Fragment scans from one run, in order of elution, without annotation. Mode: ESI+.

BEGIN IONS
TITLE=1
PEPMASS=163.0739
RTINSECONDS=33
163.0742 100
105.0339 80
77.0394 50
121.0643 10
117.0669 7
115.0510 7
91.0512 6
93.0714 6
103.0957 5
51.0266 4
79.0563 4
109.0999 4
145.0638 2
END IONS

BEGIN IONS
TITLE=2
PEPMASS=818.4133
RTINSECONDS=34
415.2122 100
432.2388 56
387.1812 32
818.4123 30
404.2068 22
119.0856 10
281.1388 7
135.0806 3
END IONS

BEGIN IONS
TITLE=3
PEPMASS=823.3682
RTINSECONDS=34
437.1936 100
823.3668 30
409.1622 26
END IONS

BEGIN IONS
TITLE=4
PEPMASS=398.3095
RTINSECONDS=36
398.3076 100
381.2863 67
119.0854 12
159.1391 9
120.0899 8
203.1648 6
283.1765 4
59.0517 4
101.0950 4
145.1246 4
389.7791 3
89.0610 3
318.2991 3
267.1856 3
191.1304 3
103.0769 3
133.0852 3
135.1186 2
115.1090 2
205.1419 2
END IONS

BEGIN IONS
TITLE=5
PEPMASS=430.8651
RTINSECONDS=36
133.0646 100
297.1328 95
279.1236 25
414.1883 12
415.2059 12
413.2006 8
151.0767 7
119.0831 7
105.0705 7
135.0793 5
377.3030 4
147.0650 3
129.0552 3
120.0892 3
END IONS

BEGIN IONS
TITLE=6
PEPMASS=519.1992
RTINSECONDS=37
437.1936 100
519.1956 15
459.1751 3
END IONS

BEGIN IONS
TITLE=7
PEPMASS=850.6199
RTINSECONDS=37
850.6089 100
437.1928 33
417.2170 7
416.2132 6
418.2202 5
434.2435 4
433.2427 3
435.2486 3
415.2101 3
419.2232 3
833.5837 2
436.2523 1
432.2359 1
119.0851 1
END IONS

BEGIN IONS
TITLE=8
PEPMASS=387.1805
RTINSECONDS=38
387.1830 100
105.0703 71
331.1304 21
121.0647 13
175.0149 7
267.1237 6
281.1024 3
147.0654 2
369.1691 2
119.0488 2
129.0549 2
275.0691 2
END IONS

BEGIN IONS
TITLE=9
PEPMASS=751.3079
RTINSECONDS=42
437.1945 100
751.3109 19
337.1059 12
END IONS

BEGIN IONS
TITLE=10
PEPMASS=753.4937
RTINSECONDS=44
753.4997 100
439.1995 11
438.2003 10
437.1941 8
338.1041 2
337.1060 2
751.0813 1
339.1165 1
339.1873 1
END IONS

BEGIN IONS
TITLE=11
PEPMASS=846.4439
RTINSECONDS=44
415.2123 100
432.2389 43
846.4443 16
119.0861 11
281.1394 11
135.0808 4
397.2023 4
295.1191 3
END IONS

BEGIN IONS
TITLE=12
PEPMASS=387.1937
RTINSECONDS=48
387.1948 100
331.1316 84
175.0152 29
370.1874 25
314.1255 16
275.0676 9
313.1215 5
231.0775 5
227.0490 3
83.0510 3
END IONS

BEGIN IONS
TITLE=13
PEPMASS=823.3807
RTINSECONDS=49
437.1943 100
823.3820 56
409.1739 22
END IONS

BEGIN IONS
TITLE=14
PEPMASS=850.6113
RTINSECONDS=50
850.6058 100
437.1935 31
436.1806 7
435.1782 7
438.1989 7
417.2176 3
416.2163 3
418.2151 3
434.2436 1
419.2234 1
END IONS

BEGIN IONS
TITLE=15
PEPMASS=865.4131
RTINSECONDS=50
451.2092 100
865.4122 47
437.1885 22
848.6003 3
END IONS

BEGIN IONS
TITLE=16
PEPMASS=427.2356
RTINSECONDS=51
427.2312 100
59.0620 22
410.3221 12
409.3363 3
363.3250 3
391.3170 3
174.1556 2
284.1803 2
409.3082 2
363.3395 2
224.1815 2
173.1511 1
391.3390 1
373.3105 1
283.1743 1
367.1702 1
103.0713 1
89.0588 1
119.0870 1
133.0861 1
131.0854 1
END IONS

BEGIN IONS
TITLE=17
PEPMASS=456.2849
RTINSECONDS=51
421.3297 100
88.1119 82
439.3388 77
403.3211 76
59.0623 49
385.3114 34
375.3242 26
439.2338 21
156.1373 10
447.8241 10
279.2375 10
396.2133 10
251.2032 10
303.2341 8
119.0869 8
195.1370 8
305.2464 7
60.0652 7
357.3161 7
321.2450 6
367.3013 6
327.1901 6
191.1696 6
88.0800 6
393.3303 6
217.1966 6
339.2966 6
133.0875 6
END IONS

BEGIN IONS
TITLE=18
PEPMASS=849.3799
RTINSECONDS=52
437.1920 100
435.1757 91
849.3800 59
416.2172 21
417.2170 19
418.2197 10
415.2127 9
433.2492 7
434.2423 6
435.2545 6
432.2397 3
END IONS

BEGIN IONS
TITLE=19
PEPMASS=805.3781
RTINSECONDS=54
437.1935 100
805.3749 50
391.1850 20
421.2082 4
END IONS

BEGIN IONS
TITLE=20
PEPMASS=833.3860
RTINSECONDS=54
419.1837 100
833.3905 44
437.1923 25
END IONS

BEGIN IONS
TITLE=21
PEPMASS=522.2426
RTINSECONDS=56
449.1494 100
393.0869 36
522.2469 28
505.2200 23
337.0225 9
260.9976 5
385.1651 4
513.3797 4
105.0708 3
END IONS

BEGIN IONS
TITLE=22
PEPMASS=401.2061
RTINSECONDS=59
401.2069 100
59.0631 49
88.1126 8
89.1176 3
341.0867 2
234.1300 2
133.0652 2
383.3141 2
345.1369 2
188.1130 2
134.0679 2
119.0862 2
END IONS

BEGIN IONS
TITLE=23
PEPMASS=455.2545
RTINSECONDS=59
455.2544 100
59.0626 21
438.2343 5
119.0865 2
438.3429 1
120.0905 1
402.3266 1
438.3265 1
END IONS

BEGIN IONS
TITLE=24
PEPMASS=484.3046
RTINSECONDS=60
484.3083 100
467.3699 84
431.3538 62
449.3637 46
403.3573 42
88.1132 34
413.3394 29
389.3439 8
421.3692 7
173.1545 6
327.2019 5
395.3338 3
371.3314 3
279.2321 3
115.1116 3
159.1387 3
333.2715 3
END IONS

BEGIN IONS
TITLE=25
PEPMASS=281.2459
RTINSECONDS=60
151.0285 100
150.0273 85
149.0235 61
133.0641 23
207.0896 14
206.0868 9
135.0796 7
245.2233 7
123.0327 5
107.0863 5
263.2365 5
83.0866 4
121.0288 4
122.0325 4
95.0856 4
235.2355 3
END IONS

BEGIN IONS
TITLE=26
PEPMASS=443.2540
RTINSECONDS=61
443.2552 100
59.0626 22
389.3434 19
398.2054 7
407.3515 7
425.3618 6
119.0848 5
264.1310 5
263.1267 4
147.1155 2
339.0069 2
101.1083 2
390.3461 2
397.1963 1
383.1790 1
95.0506 1
426.3521 1
120.0909 1
371.3405 1
361.3534 1
371.3175 1
162.1104 1
100.1143 1
353.3110 1
129.0509 1
111.0409 1
END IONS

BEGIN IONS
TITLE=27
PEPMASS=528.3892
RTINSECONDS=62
511.3940 100
493.3866 64
371.2244 26
475.3814 20
457.3649 13
349.3103 11
133.0872 9
433.3705 7
519.8723 7
315.2482 6
230.2466 6
351.2659 6
177.1136 6
159.1378 5
261.2159 5
88.1129 5
217.1811 4
119.0858 4
475.3604 4
429.3656 4
279.2301 4
251.1926 4
395.3431 4
297.2373 4
519.8906 3
393.3450 3
249.1836 3
415.2036 3
END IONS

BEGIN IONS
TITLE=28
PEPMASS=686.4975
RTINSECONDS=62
686.5045 100
230.2466 63
408.1805 8
391.2918 6
272.2604 4
407.1927 3
626.2836 3
626.2484 2
END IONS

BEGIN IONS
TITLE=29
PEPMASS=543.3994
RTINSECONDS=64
543.4049 100
184.0729 38
525.3195 20
534.8863 12
185.0769 10
456.2932 10
526.4071 10
104.1074 8
526.1865 6
159.1366 4
541.6052 4
231.2521 4
230.2461 4
437.1994 3
105.1101 3
173.1510 2
525.3990 2
59.0517 2
203.1687 2
115.1111 2
156.1415 2
217.1786 2
525.4131 2
468.3347 2
124.9992 2
292.7126 2
89.0616 2
147.1004 2
END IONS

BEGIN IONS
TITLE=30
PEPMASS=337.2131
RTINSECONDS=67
337.2165 100
59.0622 79
133.0656 22
187.1117 11
279.0877 8
319.2530 7
159.1120 5
119.0846 3
277.1233 3
159.1223 3
END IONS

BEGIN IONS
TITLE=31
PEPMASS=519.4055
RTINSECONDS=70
184.0740 100
501.3966 61
501.3127 47
185.0770 31
104.1089 23
437.1938 22
465.3617 18
517.6831 16
483.3747 15
405.2987 13
369.2718 13
416.2100 11
119.0840 10
323.2776 10
502.2807 10
487.3352 9
501.4259 9
336.2663 8
403.3615 8
483.4129 7
460.2723 7
422.3489 7
393.0898 7
105.1079 6
460.2430 6
124.9968 5
502.3993 5
END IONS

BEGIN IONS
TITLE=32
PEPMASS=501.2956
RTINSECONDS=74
501.2985 100
59.0622 18
483.3897 3
419.1816 2
484.3673 2
448.3364 2
499.7061 1
338.2687 1
360.2689 1
119.0881 1
456.2474 1
416.2163 1
455.4040 1
465.3703 1
END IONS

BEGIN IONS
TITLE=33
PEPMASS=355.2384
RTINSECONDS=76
355.2350 100
59.0618 61
149.0288 15
299.1464 15
205.0800 9
337.2923 8
119.0833 7
199.0726 6
338.1729 6
338.2196 6
279.1691 5
152.0637 5
137.0970 5
57.0718 3
187.0152 3
159.1142 3
320.2661 2
END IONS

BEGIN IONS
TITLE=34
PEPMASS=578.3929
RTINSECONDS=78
520.3403 100
578.3940 16
184.0722 15
502.3281 6
END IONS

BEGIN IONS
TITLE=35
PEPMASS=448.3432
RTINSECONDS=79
448.3425 100
431.1744 69
375.1172 12
223.0509 6
279.1156 3
271.2050 3
335.1743 3
85.0284 3
END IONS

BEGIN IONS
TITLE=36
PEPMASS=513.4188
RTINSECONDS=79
513.4258 100
496.4053 72
454.2351 61
478.4018 59
460.3955 45
453.1556 34
281.2440 29
59.0637 25
442.3875 24
495.4106 23
442.3671 19
317.2623 17
477.4166 16
495.3604 14
432.4041 12
263.2332 11
185.0777 11
279.2331 11
317.2813 11
477.3966 10
441.3702 10
502.3301 7
299.2650 7
459.3854 7
418.3680 6
413.3456 6
495.3305 5
478.4297 5
END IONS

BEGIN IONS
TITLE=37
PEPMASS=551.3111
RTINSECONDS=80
551.3141 100
534.2565 12
526.3273 4
549.5593 4
455.1882 4
104.1066 3
502.3286 3
119.0841 3
521.7723 3
240.1017 2
492.2544 2
492.2769 2
526.3569 2
516.3870 2
343.2024 2
343.1805 1
479.1773 1
544.3413 1
542.3279 1
273.2577 1
491.2225 1
272.2612 1
59.0625 1
320.1942 1
534.4012 1
533.3707 1
526.2636 1
491.3022 1
END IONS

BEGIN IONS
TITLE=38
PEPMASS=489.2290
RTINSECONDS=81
489.2294 100
472.2772 31
59.0628 25
416.2121 19
436.3830 12
119.0852 11
120.0881 8
418.3798 6
471.3388 5
249.1191 4
471.2857 4
133.0641 4
135.0803 4
281.1338 4
415.2054 4
418.4014 3
250.1179 3
282.1468 3
211.1414 3
431.1851 2
426.2433 2
392.3593 2
321.2335 2
311.2020 2
306.2489 2
295.1241 2
472.3622 2
136.0876 1
END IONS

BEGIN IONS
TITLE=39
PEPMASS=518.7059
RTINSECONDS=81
184.0737 100
455.1797 80
456.1944 79
501.3942 62
500.3617 61
455.1975 39
483.3948 35
501.2673 27
501.4170 27
500.3195 27
281.2443 27
483.2773 27
459.2355 26
88.1166 23
502.3220 20
487.7634 18
465.3893 17
436.3528 17
104.1116 16
459.2546 15
146.9841 15
516.2924 14
516.3166 14
125.0957 14
483.3030 13
465.3613 13
455.3521 13
415.1977 12
END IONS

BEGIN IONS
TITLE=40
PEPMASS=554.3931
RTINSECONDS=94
496.3407 100
184.0729 17
554.3940 15
478.3313 7
END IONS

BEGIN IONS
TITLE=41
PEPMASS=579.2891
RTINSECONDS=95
301.1416 100
521.3424 54
519.3224 15
496.3383 10
184.0741 8
520.3376 5
104.1061 3
520.3570 3
END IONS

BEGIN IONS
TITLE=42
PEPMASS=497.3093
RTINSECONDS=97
184.0731 100
479.3339 87
185.0762 51
104.1075 29
314.2782 12
105.1107 11
125.0000 10
495.7627 8
86.0975 6
420.2593 6
258.1097 5
313.2741 5
478.3315 4
166.0630 4
END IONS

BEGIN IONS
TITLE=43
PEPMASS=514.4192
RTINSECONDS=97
514.4225 100
329.2089 18
328.2054 12
497.3955 9
133.0875 7
443.3911 7
327.1989 6
461.4051 5
89.0607 3
479.4133 3
497.4230 3
505.8772 3
443.3708 2
461.3792 2
479.3862 2
469.3933 2
177.1159 2
134.0893 2
479.3419 2
406.2438 1
178.1227 1
425.3623 1
283.1856 1
222.1436 1
497.4421 1
433.4124 1
179.1176 1
177.1044 1
END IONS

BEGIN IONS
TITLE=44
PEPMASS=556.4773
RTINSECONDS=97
371.2283 100
521.4219 97
539.4279 52
498.3478 49
503.4089 33
133.0854 25
177.1113 14
89.0600 11
391.3561 9
497.3444 8
485.3979 7
526.3054 7
379.2828 6
467.3869 6
221.1405 5
327.2043 5
343.2643 4
184.0720 3
283.1769 3
405.3740 3
223.1693 3
END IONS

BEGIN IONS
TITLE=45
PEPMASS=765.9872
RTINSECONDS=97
518.3224 100
765.9901 30
459.2498 17
END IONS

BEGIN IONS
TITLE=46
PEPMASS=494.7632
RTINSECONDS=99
184.0740 100
476.3906 90
458.3637 79
476.3156 59
435.1718 52
477.3861 39
473.2799 27
458.3943 26
375.1904 24
431.1880 20
476.3621 18
104.1026 15
494.7696 14
477.1939 14
440.3440 13
440.3647 13
229.0014 13
345.2836 12
336.3025 12
492.3412 9
464.2700 9
459.3715 9
430.3887 9
159.1280 8
88.1183 6
165.1620 5
492.7374 5
358.2755 4
END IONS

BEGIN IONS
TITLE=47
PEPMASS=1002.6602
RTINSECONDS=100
1002.6626 100
991.6777 43
496.3394 8
518.3212 7
992.6889 4
END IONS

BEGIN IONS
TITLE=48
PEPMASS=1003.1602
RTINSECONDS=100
1003.1641 100
991.6754 24
992.6709 22
496.3413 6
518.3266 4
497.3433 2
519.3322 1
993.7062 1
599.4399 1
992.7463 1
993.6746 1
END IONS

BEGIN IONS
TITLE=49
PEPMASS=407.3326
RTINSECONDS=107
407.3315 100
239.1493 39
149.0224 26
133.0844 11
155.0097 8
89.0620 8
347.1837 8
389.3438 8
177.1104 8
129.1010 8
389.2632 8
301.1433 7
389.3005 5
195.1262 5
88.1126 5
347.2570 4
279.1666 4
167.0375 3
371.3138 3
71.0891 3
326.2618 3
184.0764 3
224.0665 3
223.0615 3
389.3266 2
242.9945 2
69.0756 2
298.0898 2
END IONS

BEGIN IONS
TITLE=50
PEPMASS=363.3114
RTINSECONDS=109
363.3075 100
195.1237 53
133.0873 20
346.2693 18
281.1978 14
89.0609 12
281.1730 11
177.1051 11
303.2106 9
310.2542 7
303.0496 7
59.0621 7
328.2546 6
318.2845 5
151.0915 5
251.0398 5
251.0616 5
296.2357 3
END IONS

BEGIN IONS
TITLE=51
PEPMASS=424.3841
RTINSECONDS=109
239.1494 100
407.3374 61
133.0859 24
89.0606 15
177.1121 7
407.2631 4
END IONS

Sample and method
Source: Homo sapiens
Study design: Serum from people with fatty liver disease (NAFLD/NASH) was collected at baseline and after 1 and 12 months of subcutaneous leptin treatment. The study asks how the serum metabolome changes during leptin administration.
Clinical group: fatty liver disease (NAFLD)
Material: serum
Treatment: subcutaneous leptin
Time: 1 month
Method: positive mode QTOF
Data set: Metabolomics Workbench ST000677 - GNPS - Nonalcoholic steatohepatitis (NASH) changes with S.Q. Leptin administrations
